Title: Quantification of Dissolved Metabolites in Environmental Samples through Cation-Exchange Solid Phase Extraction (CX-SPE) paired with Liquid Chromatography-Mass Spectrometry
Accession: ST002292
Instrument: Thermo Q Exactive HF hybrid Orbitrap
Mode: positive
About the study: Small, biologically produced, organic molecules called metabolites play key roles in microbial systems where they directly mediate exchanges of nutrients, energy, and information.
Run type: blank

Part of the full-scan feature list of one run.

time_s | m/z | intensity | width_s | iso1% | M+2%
117 | 250.144 | 1.2e5 | 32 | - | -
117 | 328.233 | 7.4e4 | 6 | - | -
117 | 153.102 | 5.0e4 | 31 | - | -
117 | 213.037 | 3.9e4 | 6 | - | -
117 | 578.275 | 3.6e4 | 14 | - | -
118 | 125.060 | 1.2e5 | 7 | - | -
118 | 124.112 | 9.1e4 | 12 | - | -
118 | 170.154 | 8.0e4 | 20 | - | -
118 | 467.153 | 7.6e4 | 10 | - | -
118 | 141.037 | 7.6e4 | 7 | - | -
118 | 270.113 | 7.4e4 | 19 | - | -
118 | 484.180 | 6.0e4 | 9 | - | -
118 | 191.118 | 3.5e4 | 9 | - | -
119 | 316.064 | 1.1e5 | 9 | - | -
119 | 179.128 | 6.7e4 | 6 | - | -
119 | 209.138 | 6.6e4 | 15 | - | -
119 | 169.134 | 6.1e4 | 10 | - | -
119 | 282.031 | 4.5e4 | 20 | - | -
119 | 667.162 | 4.4e4 | 7 | - | -
119 | 474.269 | 4.1e4 | 25 | - | -
119 | 247.144 | 3.4e4 | 7 | - | -
119 | 158.154 | 3.3e4 | 17 | - | -
119 | 280.097 | 3.1e4 | 5 | - | -
119 | 313.997 | 3.0e4 | 17 | - | -
120 | 154.050 | 1.3e5 | 6 | - | -
120 | 143.107 | 7.7e4 | 7 | - | -
120 | 125.096 | 6.3e4 | 10 | - | -
120 | 130.065 | 5.6e4 | 8 | - | -
120 | 258.113 | 4.7e4 | 30 | - | -
121 | 286.012 | 1.4e5 | 6 | - | -
121 | 456.074 | 1.4e5 | 7 | - | -
121 | 192.102 | 1.3e5 | 21 | - | -
121 | 192.160 | 1.3e5 | 7 | - | -
121 | 131.118 | 6.7e4 | 13 | - | -
121 | 208.080 | 6.6e4 | 12 | - | -
121 | 343.296 | 6.3e4 | 31 | - | -
121 | 370.963 | 4.7e4 | 26 | - | -
121 | 203.071 | 4.4e4 | 6 | - | -
121 | 231.048 | 3.9e4 | 5 | - | -
121 | 353.208 | 3.8e4 | 17 | - | -
122 | 139.087 | 1.4e5 | 20 | - | -
122 | 248.186 | 1.0e5 | 7 | - | -
122 | 446.260 | 9.4e4 | 8 | - | -
122 | 296.171 | 7.2e4 | 10 | - | -
122 | 286.249 | 3.8e4 | 12 | - | -
122 | 109.065 | 3.5e4 | 7 | - | -
123 | 185.118 | 6.6e4 | 10 | - | -
123 | 177.102 | 5.8e4 | 18 | - | -
124 | 273.058 | 1.4e5 | 8 | - | -
124 | 261.131 | 4.4e4 | 7 | - | -
124 | 199.116 | 3.4e4 | 9 | - | -
125 | 511.397 | 5.9e4 | 17 | - | -
125 | 341.104 | 5.8e4 | 178 | - | -
125 | 302.212 | 4.7e4 | 15 | - | -
125 | 224.071 | 4.3e4 | 4 | - | -
125 | 272.144 | 3.4e4 | 5 | - | -
125 | 191.082 | 3.4e4 | 9 | - | -
125 | 174.113 | 1.1e5 | 8 | - | -
125 | 198.059 | 5.1e4 | 4 | - | -
125 | 171.102 | 4.9e4 | 8 | - | -
125 | 274.202 | 4.8e4 | 6 | - | -
125 | 331.111 | 4.5e4 | 5 | - | -
125 | 449.338 | 2.8e4 | 6 | - | -
126 | 127.022 | 1.3e5 | 6 | - | -
126 | 233.128 | 6.8e4 | 13 | - | -
126 | 332.255 | 6.1e4 | 6 | - | -
126 | 108.081 | 4.3e4 | 36 | - | -
126 | 312.276 | 3.6e4 | 10 | - | -
126 | 292.036 | 3.6e4 | 4 | - | -
126 | 110.097 | 2.6e4 | 7 | - | -
127 | 353.124 | 8.2e4 | 13 | - | -
127 | 197.100 | 7.6e4 | 11 | - | -
127 | 214.127 | 6.8e4 | 44 | - | -
127 | 498.402 | 5.6e4 | 12 | - | -
127 | 160.133 | 5.3e4 | 11 | - | -
127 | 411.177 | 4.6e4 | 9 | - | -
127 | 252.144 | 4.3e4 | 5 | - | -
127 | 292.015 | 4.0e4 | 15 | - | -
127 | 141.091 | 4.0e4 | 5 | - | -
127 | 355.935 | 3.8e4 | 14 | - | -
127 | 256.191 | 3.3e4 | 5 | - | -
127 | 316.176 | 2.8e4 | 6 | - | -
128 | 133.086 | 1.4e5 | 7 | - | -
128 | 162.103 | 3.3e4 | 11 | - | -
129 | 174.186 | 1.3e5 | 9 | - | -
129 | 334.202 | 9.2e4 | 9 | - | -
129 | 177.113 | 9.1e4 | 7 | - | -
129 | 143.118 | 7.7e4 | 8 | - | -
129 | 271.997 | 7.5e4 | 7 | - | -
129 | 134.060 | 5.5e4 | 5 | - | -
130 | 145.076 | 1.4e5 | 8 | - | -
130 | 165.102 | 1.2e5 | 29 | - | -
130 | 442.058 | 9.9e4 | 7 | - | -
130 | 204.066 | 8.7e4 | 10 | - | -
130 | 183.149 | 8.5e4 | 10 | - | -
130 | 340.260 | 5.7e4 | 10 | - | -
130 | 653.147 | 3.7e4 | 5 | - | -
130 | 678.997 | 2.8e4 | 5 | - | -
131 | 128.107 | 1.3e5 | 10 | - | -
131 | 122.060 | 5.5e4 | 27 | - | -
131 | 209.154 | 3.0e4 | 5 | - | -
132 | 239.016 | 8.1e4 | 4 | - | -
132 | 200.107 | 6.5e4 | 7 | - | -
132 | 133.076 | 4.0e4 | 4 | - | -
132 | 113.060 | 3.4e4 | 14 | - | -
133 | 180.066 | 1.2e5 | 9 | - | -
133 | 225.160 | 1.0e5 | 5 | - | -
133 | 382.259 | 1.0e5 | 7 | - | -
133 | 178.086 | 9.3e4 | 20 | - | -
133 | 222.076 | 8.8e4 | 7 | - | -
133 | 219.113 | 5.7e4 | 14 | - | -
133 | 143.073 | 4.6e4 | 7 | - | -
134 | 129.103 | 8.0e4 | 9 | - | -
134 | 163.087 | 6.8e4 | 15 | - | -
134 | 284.197 | 5.8e4 | 23 | - | -
134 | 175.076 | 5.6e4 | 4 | - | -
134 | 207.113 | 4.4e4 | 13 | - | -
134 | 221.129 | 4.0e4 | 9 | - | -
134 | 300.217 | 4.0e4 | 7 | - | -
134 | 148.112 | 3.1e4 | 29 | - | -
135 | 245.198 | 1.3e5 | 4 | - | -
135 | 207.066 | 1.3e5 | 4 | - | -
135 | 222.113 | 1.3e5 | 36 | - | -
135 | 182.118 | 1.3e5 | 14 | - | -
135 | 146.060 | 1.2e5 | 7 | - | -
135 | 98.061 | 1.2e5 | 5 | - | -
135 | 169.086 | 1.1e5 | 5 | - | -
135 | 195.113 | 1.1e5 | 8 | - | -
135 | 238.108 | 1.1e5 | 6 | - | -
135 | 142.086 | 1.0e5 | 44 | - | -
135 | 155.107 | 1.0e5 | 5 | - | -
135 | 316.198 | 1.0e5 | 6 | - | -
135 | 112.062 | 8.8e4 | 12 | - | -
135 | 230.140 | 8.3e4 | 49 | - | -
135 | 180.048 | 8.3e4 | 5 | - | -
135 | 122.024 | 7.5e4 | 6 | - | -
135 | 185.118 | 7.5e4 | 5 | - | -
135 | 120.081 | 7.3e4 | 8 | - | -
135 | 96.081 | 6.7e4 | 52 | - | -
135 | 242.176 | 6.6e4 | 5 | - | -
135 | 189.055 | 6.2e4 | 5 | - | -
135 | 260.186 | 6.0e4 | 4 | - | -
135 | 281.150 | 6.0e4 | 16 | - | -
135 | 288.123 | 5.9e4 | 17 | - | -
135 | 248.092 | 5.7e4 | 9 | - | -
135 | 105.070 | 5.4e4 | 10 | - | -
135 | 98.097 | 5.4e4 | 22 | - | -
135 | 175.087 | 5.2e4 | 5 | - | -
135 | 84.081 | 5.1e4 | 16 | - | -
135 | 121.102 | 4.9e4 | 5 | - | -
135 | 308.186 | 4.8e4 | 6 | - | -
135 | 167.082 | 4.8e4 | 8 | - | -
135 | 283.166 | 4.8e4 | 10 | - | -
135 | 149.071 | 4.1e4 | 8 | - | -
135 | 144.081 | 4.0e4 | 14 | - | -
135 | 139.076 | 3.7e4 | 13 | - | -
135 | 135.081 | 3.6e4 | 18 | - | -
135 | 195.077 | 3.6e4 | 12 | - | -
136 | 217.107 | 1.4e5 | 4 | - | -
136 | 171.102 | 1.4e5 | 5 | - | -
136 | 214.144 | 1.3e5 | 5 | - | -
136 | 198.113 | 1.3e5 | 5 | - | -
136 | 202.144 | 1.2e5 | 4 | - | -
136 | 253.155 | 1.1e5 | 4 | - | -
136 | 172.097 | 1.1e5 | 5 | - | -
136 | 252.123 | 1.1e5 | 5 | - | -
136 | 186.113 | 1.1e5 | 5 | - | -
136 | 226.144 | 1.1e5 | 6 | - | -
136 | 238.144 | 1.1e5 | 13 | - | -
136 | 216.123 | 1.0e5 | 3 | - | -
136 | 182.082 | 1.0e5 | 5 | - | -
136 | 200.128 | 9.9e4 | 14 | - | -
136 | 344.244 | 9.9e4 | 9 | - | -
136 | 164.071 | 9.7e4 | 5 | - | -
136 | 278.139 | 9.7e4 | 5 | - | -
136 | 240.123 | 9.4e4 | 6 | - | -
136 | 181.097 | 9.0e4 | 13 | - | -
136 | 385.221 | 9.0e4 | 4 | - | -
136 | 141.102 | 8.5e4 | 7 | - | -
136 | 192.066 | 8.4e4 | 6 | - | -
136 | 228.160 | 8.3e4 | 5 | - | -
136 | 226.108 | 8.2e4 | 7 | - | -
136 | 223.108 | 8.1e4 | 4 | - | -
136 | 106.066 | 8.0e4 | 7 | - | -
136 | 292.155 | 8.0e4 | 7 | - | -
136 | 282.170 | 7.9e4 | 6 | - | -
136 | 264.123 | 7.9e4 | 6 | - | -
136 | 186.092 | 7.8e4 | 6 | - | -
136 | 276.123 | 7.7e4 | 5 | - | -
136 | 71.061 | 7.4e4 | 12 | - | -
136 | 225.124 | 6.9e4 | 6 | - | -
136 | 121.029 | 6.9e4 | 9 | - | -
136 | 266.139 | 6.9e4 | 9 | - | -
136 | 268.155 | 6.8e4 | 9 | - | -
136 | 254.139 | 6.7e4 | 5 | - | -
136 | 249.124 | 6.6e4 | 25 | - | -
136 | 280.155 | 6.6e4 | 5 | - | -
136 | 205.097 | 6.5e4 | 6 | - | -
136 | 244.101 | 6.4e4 | 8 | - | -
136 | 235.108 | 6.2e4 | 7 | - | -
136 | 170.081 | 6.2e4 | 6 | - | -
136 | 183.113 | 6.2e4 | 8 | - | -
136 | 184.097 | 6.2e4 | 16 | - | -
136 | 242.139 | 6.1e4 | 9 | - | -
136 | 237.124 | 6.0e4 | 8 | - | -
136 | 247.167 | 5.9e4 | 4 | - | -
136 | 250.108 | 5.9e4 | 6 | - | -
136 | 147.055 | 5.8e4 | 12 | - | -
136 | 169.097 | 5.7e4 | 15 | - | -
136 | 274.108 | 5.7e4 | 7 | - | -
136 | 244.155 | 5.7e4 | 8 | - | -
136 | 179.082 | 5.5e4 | 5 | - | -
136 | 230.080 | 5.5e4 | 5 | - | -
136 | 294.134 | 5.5e4 | 16 | - | -
136 | 95.050 | 5.3e4 | 21 | - | -
136 | 209.129 | 5.3e4 | 14 | - | -
136 | 262.108 | 5.3e4 | 26 | - | -
136 | 232.155 | 5.1e4 | 4 | - | -
136 | 260.092 | 4.7e4 | 4 | - | -
136 | 263.139 | 4.6e4 | 5 | - | -
136 | 149.060 | 4.5e4 | 8 | - | -
136 | 167.118 | 4.3e4 | 17 | - | -
136 | 111.081 | 4.2e4 | 16 | - | -
136 | 128.071 | 4.2e4 | 18 | - | -
136 | 251.139 | 4.1e4 | 11 | - | -
136 | 240.160 | 4.1e4 | 12 | - | -
136 | 189.114 | 3.7e4 | 27 | - | -
136 | 358.164 | 3.6e4 | 9 | - | -
136 | 315.158 | 3.6e4 | 13 | - | -
136 | 185.129 | 3.5e4 | 8 | - | -
137 | 380.174 | 1.3e5 | 10 | - | -
137 | 144.102 | 1.3e5 | 10 | - | -
137 | 163.098 | 9.3e4 | 7 | - | -
137 | 142.098 | 8.4e4 | 9 | - | -
137 | 192.096 | 7.2e4 | 7 | - | -
137 | 82.066 | 7.1e4 | 8 | - | -
137 | 298.186 | 7.1e4 | 7 | - | -
137 | 227.139 | 6.7e4 | 11 | - | -
137 | 123.056 | 5.6e4 | 10 | - | -
138 | 270.155 | 1.3e5 | 4 | - | -
138 | 233.186 | 9.0e4 | 4 | - | -
138 | 160.097 | 7.5e4 | 212 | - | -
138 | 394.190 | 7.2e4 | 8 | - | -
138 | 96.056 | 6.9e4 | 24 | - | -
138 | 178.058 | 4.1e4 | 19 | - | -
138 | 168.113 | 4.0e4 | 15 | - | -
139 | 257.152 | 1.2e5 | 120 | - | -
139 | 124.112 | 8.6e4 | 9 | - | -
139 | 506.206 | 5.2e4 | 16 | - | -
139 | 438.180 | 4.7e4 | 27 | - | -
139 | 119.061 | 4.1e4 | 8 | - | -
139 | 158.081 | 3.7e4 | 29 | - | -
139 | 410.184 | 2.5e4 | 29 | - | -
140 | 422.185 | 1.0e5 | 25 | - | -
140 | 578.275 | 6.6e4 | 25 | - | -
140 | 252.049 | 4.1e4 | 33 | - | -
140 | 280.121 | 3.9e4 | 23 | - | -
140 | 91.095 | 3.1e4 | 88 | - | -
140 | 179.064 | 2.8e4 | 34 | - | -
140 | 316.064 | 4.6e4 | 9 | - | -
140 | 445.667 | 4.2e4 | 14 | - | -
140 | 236.082 | 3.3e4 | 24 | - | -
141 | 336.148 | 7.7e4 | 22 | - | -
141 | 275.104 | 2.0e4 | 4 | - | -
142 | 421.201 | 8.1e4 | 137 | - | -
142 | 198.124 | 7.4e4 | 28 | - | -
142 | 461.139 | 6.8e4 | 24 | - | -
142 | 505.222 | 6.6e4 | 29 | - | -
142 | 230.248 | 6.4e4 | 69 | - | -
142 | 382.201 | 4.3e4 | 23 | - | -
142 | 210.059 | 4.1e4 | 44 | - | -
142 | 340.123 | 3.9e4 | 26 | - | -
142 | 96.058 | 3.6e4 | 26 | - | -
142 | 391.190 | 3.6e4 | 34 | - | -
142 | 211.294 | 3.3e4 | 7 | - | -
142 | 212.901 | 3.2e4 | 28 | - | -
142 | 86.097 | 2.7e4 | 24 | - | -
142 | 114.067 | 2.6e4 | 8 | - | -
142 | 256.176 | 2.4e4 | 27 | - | -
142 | 167.093 | 2.3e4 | 9 | - | -
142 | 439.211 | 2.3e4 | 13 | - | -
142 | 85.040 | 2.3e4 | 6 | - | -
142 | 313.144 | 2.1e4 | 9 | - | -
142 | 132.056 | 1.7e4 | 6 | - | -
143 | 193.095 | 5.4e4 | 33 | - | -
143 | 139.098 | 2.1e4 | 29 | - | -
143 | 113.084 | 1.9e4 | 6 | - | -
144 | 385.197 | 3.7e4 | 17 | - | -
144 | 120.066 | 3.3e4 | 32 | - | -
144 | 156.139 | 2.2e4 | 18 | - | -
144 | 344.229 | 2.1e4 | 6 | - | -
145 | 105.074 | 3.5e4 | 24 | - | -
145 | 244.264 | 1.8e4 | 7 | - | -
146 | 656.254 | 1.2e5 | 24 | 31 | -
146 | 550.710 | 4.1e4 | 23 | - | -
146 | 474.145 | 3.6e4 | 22 | - | -
146 | 73.066 | 3.2e4 | 33 | - | -
146 | 399.347 | 2.8e4 | 24 | - | -
146 | 209.129 | 1.9e4 | 14 | - | -
147 | 339.621 | 1.1e5 | 32 | - | -
147 | 126.078 | 3.8e4 | 67 | - | -
147 | 226.211 | 3.2e4 | 36 | - | -
147 | 150.113 | 3.0e4 | 34 | - | -
147 | 224.100 | 2.8e4 | 32 | - | -
147 | 226.122 | 2.7e4 | 11 | - | -
147 | 452.322 | 2.4e4 | 11 | - | -
147 | 411.261 | 2.2e4 | 31 | - | -
147 | 453.190 | 2.2e4 | 10 | - | -
147 | 369.102 | 2.2e4 | 7 | - | -
148 | 131.163 | 3.4e4 | 30 | - | -
148 | 185.129 | 2.2e4 | 7 | - | -
149 | 475.143 | 2.6e4 | 9 | - | -
149 | 164.107 | 2.4e4 | 25 | - | -
149 | 149.117 | 2.0e4 | 12 | - | -
149 | 251.985 | 1.7e4 | 9 | - | -
149 | 140.144 | 1.7e4 | 7 | - | -
150 | 91.042 | 1.9e4 | 19 | - | -
150 | 127.050 | 1.8e4 | 21 | - | -
151 | 105.045 | 9.7e4 | 5 | - | -
151 | 91.051 | 4.0e4 | 66 | - | -
151 | 88.051 | 3.1e4 | 172 | - | -
151 | 505.121 | 2.8e4 | 27 | - | -
151 | 297.160 | 2.5e4 | 14 | - | -
152 | 420.121 | 1.1e5 | 32 | - | -
152 | 195.088 | 2.8e4 | 68 | - | -
152 | 131.082 | 2.3e4 | 13 | - | -
152 | 103.095 | 2.1e4 | 22 | - | -
153 | 251.055 | 3.6e4 | 30 | - | -
153 | 100.087 | 2.5e4 | 27 | - | -
153 | 182.191 | 2.3e4 | 23 | - | -
154 | 135.102 | 2.4e4 | 19 | - | -
154 | 108.056 | 2.1e4 | 8 | - | -
154 | 194.129 | 1.9e4 | 10 | - | -
154 | 85.040 | 1.9e4 | 5 | - | -
155 | 84.064 | 9.4e4 | 595 | - | -
155 | 503.124 | 7.2e4 | 28 | - | -
155 | 721.508 | 6.4e4 | 305 | - | -
155 | 256.059 | 6.0e4 | 55 | - | -
155 | 300.202 | 2.2e4 | 9 | - | -
155 | 230.129 | 2.2e4 | 7 | - | -
155 | 217.089 | 2.0e4 | 7 | - | -
155 | 261.160 | 1.9e4 | 17 | - | -
155 | 371.229 | 1.9e4 | 12 | - | -
155 | 399.972 | 1.8e4 | 7 | - | -
155 | 121.076 | 1.7e4 | 17 | - | -
156 | 253.191 | 5.2e4 | 37 | - | -
156 | 324.077 | 3.4e4 | 34 | - | -
156 | 398.125 | 3.4e4 | 33 | - | -
156 | 297.181 | 2.5e4 | 21 | - | -
156 | 61.062 | 2.3e4 | 20 | - | -
156 | 319.055 | 2.2e4 | 14 | - | -
156 | 383.134 | 2.0e4 | 11 | - | -
156 | 111.081 | 1.9e4 | 15 | - | -
157 | 166.975 | 6.7e4 | 41 | - | -
157 | 269.035 | 6.0e4 | 208 | - | -
157 | 162.055 | 2.6e4 | 23 | - | -
157 | 115.123 | 2.3e4 | 29 | - | -
157 | 115.051 | 2.3e4 | 10 | - | -
157 | 297.050 | 2.2e4 | 24 | - | -
157 | 313.144 | 2.2e4 | 15 | - | -
157 | 82.053 | 2.0e4 | 16 | - | -
157 | 105.045 | 9.8e4 | 5 | - | -
157 | 80.949 | 5.2e4 | 158 | - | -
157 | 222.076 | 2.5e4 | 22 | - | -
157 | 680.481 | 2.5e4 | 64 | - | -
157 | 153.077 | 2.2e4 | 18 | - | -
157 | 237.076 | 2.1e4 | 7 | - | -
157 | 422.203 | 1.8e4 | 8 | - | -
157 | 105.070 | 1.6e4 | 7 | - | -
158 | 212.033 | 1.1e5 | 159 | - | -
158 | 207.018 | 5.5e4 | 313 | - | -
158 | 323.057 | 4.8e4 | 33 | - | -
158 | 345.181 | 2.4e4 | 59 | - | -
158 | 114.067 | 2.2e4 | 15 | - | -
158 | 157.170 | 2.0e4 | 23 | - | -
158 | 406.057 | 1.8e4 | 15 | - | -
158 | 436.343 | 1.8e4 | 9 | - | -
158 | 140.144 | 1.6e4 | 8 | - | -
159 | 467.147 | 3.4e4 | 32 | - | -
159 | 211.294 | 3.2e4 | 18 | - | -
159 | 234.186 | 2.4e4 | 12 | - | -
159 | 175.098 | 2.3e4 | 17 | - | -
159 | 151.033 | 2.0e4 | 13 | - | -
159 | 203.139 | 2.0e4 | 13 | - | -
159 | 88.022 | 1.9e4 | 22 | - | -
159 | 304.176 | 1.8e4 | 14 | - | -
159 | 152.118 | 1.7e4 | 8 | - | -
160 | 89.072 | 1.2e5 | 28 | - | -
161 | 302.139 | 2.2e4 | 20 | - | -
161 | 132.056 | 2.0e4 | 10 | - | -
161 | 82.946 | 1.6e4 | 5 | - | -
162 | 146.060 | 6.9e4 | 26 | - | -
162 | 154.123 | 2.0e4 | 9 | - | -
162 | 155.082 | 1.9e4 | 9 | - | -
162 | 67.030 | 1.7e4 | 9 | - | -
163 | 286.202 | 2.1e4 | 16 | - | -
163 | 244.264 | 1.7e4 | 7 | - | -
165 | 300.202 | 2.4e4 | 4 | - | -
165 | 135.102 | 2.3e4 | 11 | - | -
165 | 484.058 | 2.1e4 | 13 | - | -
